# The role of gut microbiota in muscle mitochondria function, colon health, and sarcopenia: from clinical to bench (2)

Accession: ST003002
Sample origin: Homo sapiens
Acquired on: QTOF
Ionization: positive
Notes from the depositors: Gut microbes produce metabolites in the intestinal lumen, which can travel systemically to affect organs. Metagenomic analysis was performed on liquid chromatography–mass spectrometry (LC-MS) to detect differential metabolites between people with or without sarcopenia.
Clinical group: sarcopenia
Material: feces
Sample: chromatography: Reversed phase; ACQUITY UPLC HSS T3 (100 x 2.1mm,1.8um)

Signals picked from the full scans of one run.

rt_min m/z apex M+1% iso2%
1.63 112.050 7.1e2 - -
1.63 112.953 7.0e2 - -
1.63 69.516 3.1e2 - -
1.63 348.175 2.9e2 - -
1.63 240.085 2.6e2 - -
1.63 70.958 9.7e2 - -
1.63 128.070 5.4e2 - -
1.63 376.171 4.2e2 - -
1.63 334.161 4.1e2 - -
1.63 191.022 3.6e2 - -
1.63 78.023 3.3e2 - -
1.63 251.103 2.7e2 - -
1.63 65.966 2.7e2 - -
1.63 282.139 2.5e2 - -
1.64 131.950 1.6e3 - -
1.64 300.105 7.4e2 - -
1.64 177.948 4.8e2 - -
1.64 273.180 3.4e2 - -
1.64 251.140 3.2e2 - -
1.64 230.070 3.0e2 - -
1.65 154.084 1.5e3 - -
1.65 114.092 1.3e3 - -
1.65 192.102 7.3e2 - -
1.65 317.120 4.2e2 - -
1.65 111.984 4.0e2 - -
1.65 199.107 3.5e2 - -
1.65 58.065 3.3e2 - -
1.65 100.973 2.9e2 - -
1.66 76.076 1.0e3 - -
1.66 206.082 5.4e2 - -
1.66 70.943 4.5e2 - -
1.66 200.140 4.3e2 - -
1.66 159.993 4.3e2 - -
1.66 481.187 3.9e2 - -
1.66 182.117 3.0e2 - -
1.66 139.050 2.4e2 - -
1.67 102.969 9.5e2 - -
1.67 141.040 8.9e2 - -
1.67 157.974 7.6e2 - -
1.67 229.117 6.6e2 - -
1.67 71.953 4.9e2 - -
1.67 136.922 4.6e2 - -
1.67 229.154 3.6e2 - -
1.67 195.114 3.3e2 - -
1.68 145.008 6.7e2 - -
1.68 190.086 6.5e2 - -
1.68 331.950 5.1e2 - -
1.68 238.107 4.4e2 - -
1.68 96.962 4.1e2 - -
1.68 189.992 3.7e2 - -
1.68 375.186 3.6e2 - -
1.68 259.202 3.2e2 - -
1.68 250.108 2.9e2 - -
1.68 61.527 2.4e2 - -
1.68 242.150 7.1e2 - -
1.68 289.939 5.8e2 - -
1.68 130.108 3.9e2 - -
1.68 128.952 3.5e2 - -
1.69 150.055 1.6e3 - -
1.69 131.930 7.2e2 - -
1.69 226.115 5.6e2 - -
1.69 142.954 4.5e2 - -
1.69 248.126 3.5e2 - -
1.69 197.127 3.2e2 - -
1.69 54.987 2.7e2 - -
1.69 193.134 2.6e2 - -
1.70 82.998 1.5e3 - -
1.70 187.064 1.4e3 - -
1.70 122.023 1.2e3 - -
1.70 209.092 6.5e2 - -
1.70 143.019 6.2e2 - -
1.70 240.123 5.6e2 - -
1.70 248.129 4.5e2 - -
1.70 157.133 4.1e2 - -
1.70 216.101 2.8e2 - -
1.71 225.121 7.5e2 - -
1.71 171.982 5.8e2 - -
1.71 153.979 4.0e2 - -
1.71 134.097 2.6e2 - -
1.71 168.983 2.3e2 - -
1.72 338.181 6.5e2 - -
1.72 90.056 6.2e2 - -
1.72 241.117 5.4e2 - -
1.72 152.986 4.2e2 - -
1.72 122.965 3.9e2 - -
1.72 362.191 3.6e2 - -
1.72 329.182 3.5e2 - -
1.72 296.113 2.7e2 - -
1.72 347.191 2.7e2 - -
1.73 143.118 1.4e3 - -
1.73 170.996 1.4e3 - -
1.73 222.112 1.1e3 - -
1.73 248.102 8.5e2 - -
1.73 204.142 7.6e2 - -
1.73 255.170 7.2e2 - -
1.73 252.122 5.5e2 - -
1.73 281.113 4.2e2 - -
1.73 101.060 4.0e2 - -
1.73 236.093 3.4e2 - -
1.73 127.956 3.1e2 - -
1.73 187.145 3.0e2 - -
1.73 215.139 1.6e3 - -
1.73 170.002 7.1e2 - -
1.73 245.982 6.6e2 - -
1.73 262.109 4.2e2 - -
1.73 87.044 3.3e2 - -
1.73 276.156 2.7e2 - -
1.74 178.086 7.3e2 - -
1.74 191.082 5.8e2 - -
1.74 98.962 4.9e2 - -
1.74 295.164 4.9e2 - -
1.74 298.186 4.4e2 - -
1.74 146.081 4.3e2 - -
1.74 238.115 3.8e2 - -
1.75 175.028 8.7e2 - -
1.75 74.061 4.8e2 - -
1.75 132.958 4.5e2 - -
1.75 187.083 3.7e2 - -
1.75 277.126 3.2e2 - -
1.75 238.144 2.9e2 - -
1.76 232.003 1.6e3 - -
1.76 171.966 8.4e2 - -
1.76 227.091 4.8e2 - -
1.76 200.022 3.8e2 - -
1.76 236.128 3.8e2 - -
1.76 190.988 3.5e2 - -
1.76 217.038 3.2e2 - -
1.76 87.100 3.2e2 - -
1.76 220.097 3.1e2 - -
1.77 218.117 1.4e3 - -
1.77 268.176 8.1e2 - -
1.77 250.095 7.5e2 - -
1.77 272.937 3.5e2 - -
1.78 297.102 5.3e2 - -
1.78 127.039 2.9e2 - -
1.78 156.139 1.3e3 - -
1.78 119.035 1.2e3 - -
1.78 330.155 3.2e2 - -
1.79 268.124 7.3e2 - -
1.79 324.145 4.1e2 - -
1.80 119.073 7.1e2 - -
1.80 279.019 5.5e2 - -
1.80 247.147 3.9e2 - -
1.80 231.133 3.2e2 - -
1.81 210.050 1.2e3 - -
1.81 188.068 9.6e2 - -
1.81 280.026 9.5e2 - -
1.81 248.077 8.1e2 - -
1.81 444.097 7.0e2 - -
1.81 780.296 5.3e2 - -
1.81 254.111 5.1e2 - -
1.81 534.189 4.8e2 - -
1.81 245.059 4.8e2 - -
1.81 148.076 4.5e2 - -
1.81 481.187 4.0e2 - -
1.81 187.964 3.8e2 - -
1.81 253.154 3.1e2 - -
1.81 187.107 2.8e2 - -
1.81 223.144 2.8e2 - -
1.82 267.028 1.2e3 - -
1.82 105.045 1.2e3 - -
1.82 295.129 8.9e2 - -
1.82 302.003 5.1e2 - -
1.82 361.022 4.7e2 - -
1.82 105.070 4.1e2 - -
1.82 102.048 3.5e2 - -
1.82 286.036 5.1e2 - -
1.82 334.196 4.7e2 - -
1.82 289.010 3.6e2 - -
1.83 226.107 8.3e2 - -
1.83 390.652 3.8e2 - -
1.83 141.005 3.2e2 - -
1.83 207.113 3.0e2 - -
1.83 114.067 2.5e2 - -
1.84 258.217 1.1e3 - -
1.84 158.081 8.8e2 - -
1.84 160.076 5.9e2 - -
1.84 282.143 3.8e2 - -
1.84 168.064 2.9e2 - -
1.84 179.125 2.2e2 - -
1.85 199.107 6.4e2 - -
1.85 285.144 5.2e2 - -
1.85 330.163 4.6e2 - -
1.85 249.083 3.8e2 - -
1.85 87.100 3.5e2 - -
1.85 134.097 3.0e2 - -
1.86 213.098 1.6e3 - -
1.86 143.118 1.5e3 - -
1.86 211.106 1.5e3 - -
1.86 227.101 9.2e2 - -
1.86 320.181 6.4e2 - -
1.86 205.099 6.2e2 - -
1.86 347.192 5.0e2 - -
1.86 188.127 4.5e2 - -
1.86 317.182 3.7e2 - -
1.86 171.981 3.5e2 - -
1.87 291.095 9.0e2 - -
1.87 185.103 8.9e2 - -
1.87 445.131 6.9e2 - -
1.87 235.080 6.7e2 - -
